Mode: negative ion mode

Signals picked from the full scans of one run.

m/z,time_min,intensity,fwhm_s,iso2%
594.966,71.44,1.3e4,16,-
207.060,71.44,7.7e3,388,-
726.033,71.44,1.6e3,43,-
978.479,71.55,4.1e3,217,-
748.474,71.55,1.5e3,62,-
109.481,71.55,1.5e3,107,-
520.268,71.59,4.1e3,21,-
714.483,71.59,2.6e3,50,-
981.480,71.59,2.1e3,50,-
802.520,71.59,1.6e3,147,-
806.515,71.62,4.1e3,285,-
694.233,71.62,2.6e3,18,-
588.256,71.62,1.5e3,12,-
255.233,71.66,2.3e3,18,-
696.230,71.66,1.7e3,21,-
909.254,71.66,1.5e3,32,-
746.466,71.70,1.0e4,43,-
478.296,71.74,2.1e3,23,-
275.169,71.74,1.7e3,16,-
162.954,71.82,8.7e3,106,-
530.900,71.82,3.1e3,1130,-
279.164,71.82,1.8e3,12,-
786.500,71.94,1.6e3,160,-
805.514,71.97,1.2e4,319,-
827.566,71.97,1.8e3,64,-
622.083,71.97,1.8e3,135,-
977.540,71.97,1.8e3,60,-
765.559,71.97,1.6e3,139,-
243.197,72.05,5.0e3,30,-
1052.299,72.05,1.8e3,32,-
311.184,72.09,2.1e3,16,-
485.150,72.09,1.6e3,34,-
1063.625,72.09,1.6e3,145,-
934.482,72.12,4.6e3,124,-
885.782,72.16,2.2e3,25,-
776.516,72.20,2.9e3,274,-
658.044,72.20,2.7e3,285,-
591.060,72.20,2.7e3,329,-
313.239,72.20,2.7e3,23,-
552.067,72.20,1.6e3,250,-
311.169,72.27,4.7e3,16,-
275.169,72.31,5.9e3,17,-
109.481,72.31,1.7e3,64,-
714.482,72.39,2.0e3,17,-
660.041,72.51,2.1e3,181,-
709.369,72.55,4.0e3,14,-
1100.693,72.63,2.5e3,231,-
758.607,72.63,2.1e3,69,-
1090.808,72.66,8.0e3,323,-
219.966,72.66,3.6e3,147,-
278.918,72.66,2.2e3,214,-
832.522,72.66,2.1e3,35,-
960.468,72.66,1.6e3,14,-
598.888,72.70,2.5e3,300,-
1322.662,72.70,1.7e3,133,-
1024.453,72.70,1.5e3,30,-
999.523,72.70,1.5e3,81,-
892.537,72.74,2.9e3,55,-
701.157,72.78,1.5e3,18,-
807.509,72.81,2.1e3,39,-
566.349,72.81,1.5e3,48,-
1071.797,72.85,5.0e3,342,-
757.605,72.85,3.9e3,183,-
1091.808,72.85,3.3e3,252,-
980.476,72.85,3.2e3,233,-
978.530,72.85,3.1e3,71,-
704.865,72.85,2.6e3,48,-
836.486,72.85,2.6e3,11,-
1263.769,72.85,1.7e3,20,-
674.408,72.85,1.7e3,18,-
726.033,72.85,1.6e3,55,-
425.241,72.85,1.6e3,14,-
743.590,72.85,1.5e3,116,-
1111.864,72.85,1.5e3,30,-
1052.300,72.89,1.8e3,30,-
1060.766,72.96,2.1e3,48,-
823.475,73.00,4.5e3,12,-
532.897,73.00,1.7e3,116,-
1102.765,73.00,1.5e3,83,-
518.969,73.08,1.6e3,16,-
834.007,73.08,1.5e3,172,-
765.171,73.16,1.8e3,19,-
279.164,73.24,1.3e4,14,-
551.128,73.24,3.3e3,14,-
839.504,73.24,2.6e3,112,-
553.125,73.24,2.1e3,14,-
377.163,73.24,2.1e3,12,-
947.529,73.28,1.8e3,37,-
154.588,73.28,1.8e3,12,-
951.762,73.28,1.7e3,14,-
222.957,73.48,5.2e3,145,-
478.296,73.48,2.5e3,31,-
781.446,73.52,2.6e3,45,-
109.481,73.52,2.1e3,47,-
1119.287,73.52,2.0e3,14,-
1262.771,73.59,1.7e3,49,-
590.056,73.79,8.8e3,1243,-
109.481,73.79,2.5e3,19,-
449.314,73.87,1.6e3,26,-
406.062,73.91,1.8e3,172,-
774.852,73.91,1.5e3,17,-
725.393,73.94,5.4e3,43,-
701.158,73.94,2.8e3,33,-
786.500,73.94,1.8e3,137,-
770.466,73.98,4.1e3,26,-
485.043,73.98,2.3e3,9,-
661.407,73.98,1.7e3,12,-
311.169,74.02,2.8e3,19,-
635.416,74.02,2.0e3,59,-
110.480,74.10,1.9e3,89,-
282.900,74.14,1.5e3,112,-
790.521,74.14,1.5e3,19,-
644.963,74.22,1.1e4,19,-
1070.794,74.22,6.5e3,333,-
634.412,74.22,5.7e3,65,-
765.171,74.22,3.1e3,31,-
1220.847,74.22,2.4e3,101,-
1072.798,74.34,3.0e3,214,-
772.855,74.34,1.7e3,14,-
911.252,74.41,1.6e3,63,-
829.185,74.45,3.6e3,23,-
1102.766,74.49,2.0e3,165,-
592.053,74.53,5.8e3,1234,-
906.559,74.61,2.2e3,79,-
596.891,74.61,1.8e3,281,-
893.198,74.65,3.9e3,20,-
1218.849,74.65,3.7e3,94,-
761.485,74.65,3.3e3,54,-
933.292,74.65,1.8e3,44,-
892.324,74.65,1.8e3,66,-
938.539,74.65,1.5e3,18,-
907.555,74.68,2.1e3,105,-
549.260,74.76,6.5e3,740,-
421.189,74.76,2.1e3,13,-
595.155,74.76,2.0e3,9,-
176.601,74.76,1.5e3,11,-
1219.845,74.79,2.9e3,95,-
995.787,74.79,2.2e3,11,-
207.060,74.87,6.6e3,329,-
1217.847,74.87,2.9e3,172,-
760.482,74.90,7.0e3,61,-
606.380,74.90,3.6e3,40,-
957.211,74.90,2.5e3,18,-
302.152,74.90,2.0e3,307,-
701.159,74.90,1.9e3,16,-
899.799,74.94,6.0e3,31,-
257.213,74.94,4.6e3,31,-
905.557,74.98,3.2e3,170,-
421.228,75.02,2.1e3,16,-
867.302,75.05,3.1e3,252,-
1033.851,75.05,2.8e3,104,-
729.281,75.05,1.8e3,110,-
1021.226,75.05,1.8e3,9,-
1136.673,75.05,1.7e3,31,-
960.465,75.05,1.5e3,31,-
1026.872,75.09,2.5e3,123,-
989.579,75.13,1.8e3,20,-
765.171,75.16,2.3e3,16,-
936.529,75.20,1.6e3,23,-
219.966,75.24,7.6e3,117,-
1179.444,75.24,1.8e3,42,-
706.863,75.28,1.8e3,42,-
1357.101,75.35,2.8e3,100,-
164.951,75.35,2.7e3,96,-
829.185,75.35,1.8e3,20,-
1107.506,75.35,1.7e3,20,-
1159.586,75.39,1.6e3,64,-
564.334,75.50,8.6e3,75,-
751.381,75.57,1.2e4,11,-
925.347,75.57,4.6e3,11,-
927.344,75.57,3.1e3,8,-
826.564,75.57,2.1e3,67,-
1320.667,75.57,1.7e3,53,-
316.861,75.61,1.6e3,32,-
1340.084,75.61,1.5e3,105,-
978.482,75.64,1.7e3,74,-
325.185,75.68,4.4e3,23,-
985.620,75.72,9.8e3,78,23
109.481,75.72,4.6e3,113,-
790.524,75.72,1.9e3,25,-
565.337,75.75,3.1e3,65,-
715.614,75.75,1.6e3,24,-
658.413,75.75,1.5e3,33,-
937.571,75.75,1.5e3,17,-
1053.608,75.82,2.5e3,69,-
865.304,75.86,8.3e3,388,-
722.506,75.86,2.9e3,117,-
957.213,75.86,2.5e3,30,-
1103.771,75.86,2.1e3,47,-
467.234,75.86,1.6e3,105,-
110.480,75.89,3.4e3,93,-
920.604,75.93,2.1e3,27,-
789.522,75.93,2.1e3,65,-
1292.155,75.93,1.8e3,105,-
632.322,75.93,1.8e3,67,-
723.501,75.96,6.8e3,212,-
721.504,75.96,6.8e3,304,-
1034.855,75.96,2.2e3,57,-
932.537,75.96,2.0e3,17,-
1085.240,75.96,1.7e3,27,-
804.572,75.96,1.5e3,38,-
433.183,76.00,6.5e3,14,-
1358.105,76.00,2.5e3,67,-
464.279,76.00,1.9e3,48,-
738.301,76.00,1.8e3,77,-
715.613,76.00,1.7e3,19,-
287.954,76.00,1.6e3,105,-
551.257,76.03,4.6e3,374,-
1293.158,76.03,1.6e3,76,-
943.525,76.06,1.8e3,31,-
623.280,76.10,4.0e3,170,-
1359.105,76.10,1.8e3,8,-
909.254,76.10,1.7e3,34,-
449.314,76.10,1.6e3,118,-
726.034,76.13,1.7e3,48,-
957.589,76.20,2.0e3,44,-
402.909,76.20,1.9e3,132,-
697.299,76.20,1.6e3,35,-
464.910,76.24,1.0e4,497,-
579.397,76.24,1.6e3,61,-
466.907,76.31,2.8e3,169,-
550.263,76.31,2.2e3,54,-
593.058,76.31,1.7e3,31,-
258.856,76.34,1.7e3,76,-
485.281,76.38,9.8e3,14,-
1105.502,76.41,4.4e3,109,50
502.853,76.41,3.4e3,133,-
756.382,76.41,3.3e3,63,-
1052.302,76.41,2.3e3,89,-
933.293,76.41,1.7e3,124,-
597.316,76.41,1.6e3,23,-
729.281,76.41,1.5e3,12,-
992.695,76.45,9.0e3,260,-
1049.300,76.45,7.8e3,181,73
1339.081,76.45,4.6e3,38,-
1178.442,76.45,3.3e3,60,-
1102.765,76.45,2.9e3,22,-
1136.674,76.45,1.9e3,22,-
831.620,76.45,1.8e3,22,-
697.215,76.45,1.7e3,36,-
1074.515,76.45,1.6e3,49,-
668.256,76.48,4.2e3,469,-
719.199,76.48,2.8e3,125,-
504.850,76.48,2.4e3,163,-
161.960,76.48,2.3e3,87,-
1104.507,76.48,1.8e3,90,-
911.254,76.48,1.8e3,41,-
367.190,76.51,3.9e3,10,-
1117.289,76.51,2.7e3,51,-
1320.146,76.51,1.9e3,56,-
318.859,76.51,1.6e3,32,-
266.965,76.51,1.5e3,39,-
892.325,76.51,1.5e3,41,-
109.481,76.55,5.7e3,49,-
1337.080,76.55,5.6e3,72,-
1009.776,76.55,3.5e3,10,-
404.907,76.55,2.5e3,103,-
707.479,76.55,2.1e3,10,-
1176.789,76.55,1.7e3,41,-
935.767,76.61,9.5e3,14,38
529.307,76.61,7.0e3,14,-
323.191,76.61,6.1e3,14,-
1123.519,76.61,2.6e3,8,-
146.590,76.61,2.4e3,8,-
465.913,76.61,2.2e3,107,-
1179.447,76.61,2.2e3,51,-
915.818,76.61,2.0e3,14,-
535.133,76.64,3.0e3,10,-
998.533,76.64,1.8e3,18,-
1076.516,76.64,1.6e3,39,-
761.320,76.64,1.5e3,16,-
1294.154,76.64,1.5e3,16,-
694.961,76.68,1.1e4,24,-
325.185,76.68,3.0e3,14,-
890.587,76.68,1.8e3,81,-
742.514,76.68,1.8e3,51,-
993.695,76.71,3.4e3,119,-
271.229,76.71,3.4e3,26,-
220.967,76.71,1.5e3,22,-
573.334,76.75,4.0e3,14,-
1119.288,76.75,2.0e3,76,-
622.083,76.75,2.0e3,47,-
282.900,76.75,1.9e3,32,-
710.267,76.78,3.1e3,392,-
617.361,76.78,2.4e3,12,-
264.968,76.78,1.8e3,118,-
463.916,76.81,4.0e3,301,-
630.238,76.85,3.4e3,280,-
1034.854,76.85,2.2e3,24,-
999.531,76.85,2.1e3,69,-
500.856,76.88,2.1e3,82,-
936.571,76.88,1.7e3,97,-
1340.085,76.91,1.8e3,84,-
1091.815,76.91,1.8e3,13,-
290.944,76.91,1.5e3,41,-
1011.320,77.02,1.6e3,19,-
705.252,77.09,3.2e3,156,-
1321.147,77.09,2.1e3,23,-
892.541,77.09,2.0e3,57,-
940.531,77.12,5.9e3,226,-
1061.656,77.12,3.8e3,45,-
935.569,77.12,3.0e3,33,-
894.523,77.12,2.4e3,35,-
837.514,77.12,2.4e3,25,-
863.613,77.12,1.6e3,165,-
1319.658,77.12,1.5e3,16,-
1000.501,77.16,3.2e3,32,-
829.584,77.19,1.6e3,22,-
1108.506,77.22,2.0e3,18,-
467.235,77.22,1.6e3,100,-
833.518,77.26,1.1e4,282,-
826.536,77.26,8.1e3,34,-
1001.504,77.26,1.9e3,28,-
757.359,77.26,1.6e3,41,-
934.513,77.29,1.1e4,41,-
748.519,77.29,8.9e3,37,-
1023.721,77.29,3.5e3,174,-
779.523,77.29,2.1e3,24,-
631.231,77.29,2.0e3,166,-
1002.500,77.29,1.9e3,38,-
715.614,77.29,1.8e3,18,-
831.340,77.29,1.7e3,73,-
1135.668,77.29,1.7e3,28,-
389.257,77.29,1.6e3,24,-
713.546,77.43,1.1e4,51,-
629.235,77.43,9.1e3,352,-
933.517,77.43,7.0e3,49,-
1223.546,77.43,4.5e3,34,-
936.514,77.43,2.7e3,35,-
828.586,77.43,1.6e3,18,-
1284.699,77.46,3.5e3,36,-
760.322,77.46,3.0e3,184,-
909.530,77.46,2.2e3,29,-
1073.517,77.46,2.0e3,67,-
1119.283,77.46,1.7e3,22,-
1051.584,77.49,5.8e3,32,-
1117.567,77.49,5.4e3,40,24
1131.578,77.49,1.6e3,14,-
936.587,77.53,8.7e3,34,-
327.201,77.53,2.9e3,28,-
1226.548,77.53,2.2e3,27,-
869.498,77.53,1.5e3,30,-
971.560,77.56,1.2e4,34,36
490.798,77.56,5.0e3,34,-
1224.549,77.56,3.3e3,31,-
1285.700,77.56,2.6e3,33,-
675.364,77.56,2.5e3,32,-
875.471,77.56,2.2e3,34,-
1040.553,77.56,1.9e3,28,-
449.315,77.56,1.5e3,8,-
937.595,77.63,2.7e3,30,-
985.598,77.63,1.7e3,16,-
1225.545,77.66,3.7e3,34,-
915.504,77.66,1.7e3,28,-
703.499,77.66,1.6e3,28,-
1286.711,77.70,1.6e3,35,-
624.283,77.70,1.6e3,92,-
757.322,77.73,7.8e3,258,-
702.261,77.73,7.3e3,271,-
271.229,77.73,6.5e3,31,-
942.529,77.73,4.7e3,201,-
1039.549,77.73,3.0e3,34,-
756.384,77.73,2.8e3,66,-
325.186,77.73,2.2e3,19,-
861.461,77.73,1.5e3,10,-
1293.538,77.73,1.5e3,22,-
1339.094,77.76,2.0e3,17,-
1074.518,77.76,1.7e3,44,-
1207.823,77.76,1.5e3,10,-
697.300,77.79,1.7e3,44,-
747.553,77.79,1.6e3,18,-
1074.611,77.82,2.1e3,96,-
1072.798,77.86,1.9e3,17,-
1203.553,77.86,1.8e3,19,-
1102.765,77.86,1.7e3,29,-
892.327,77.86,1.6e3,60,-
627.239,77.89,1.3e4,346,-
759.319,77.89,6.1e3,214,-
943.527,77.89,2.9e3,65,-
727.387,77.89,2.6e3,93,-
797.404,77.89,2.4e3,39,-
1135.660,77.89,1.7e3,13,-
755.535,77.89,1.7e3,106,-
535.386,77.89,1.6e3,63,-
703.255,77.92,1.2e4,262,-
621.441,77.92,9.4e3,53,-
221.963,77.92,9.1e3,282,-
939.528,77.92,8.6e3,256,-
1133.573,77.92,4.8e3,47,100
367.217,77.92,3.8e3,15,-
829.326,77.92,3.5e3,941,-
625.277,77.92,3.3e3,160,-
1119.285,77.92,2.2e3,35,-
926.473,77.92,1.9e3,64,-
828.581,77.92,1.6e3,15,-
1022.719,77.95,4.6e3,252,-
1321.665,77.95,1.6e3,15,-
1028.596,77.98,5.2e3,47,-
949.574,77.98,3.7e3,43,44
795.407,77.98,3.4e3,39,-
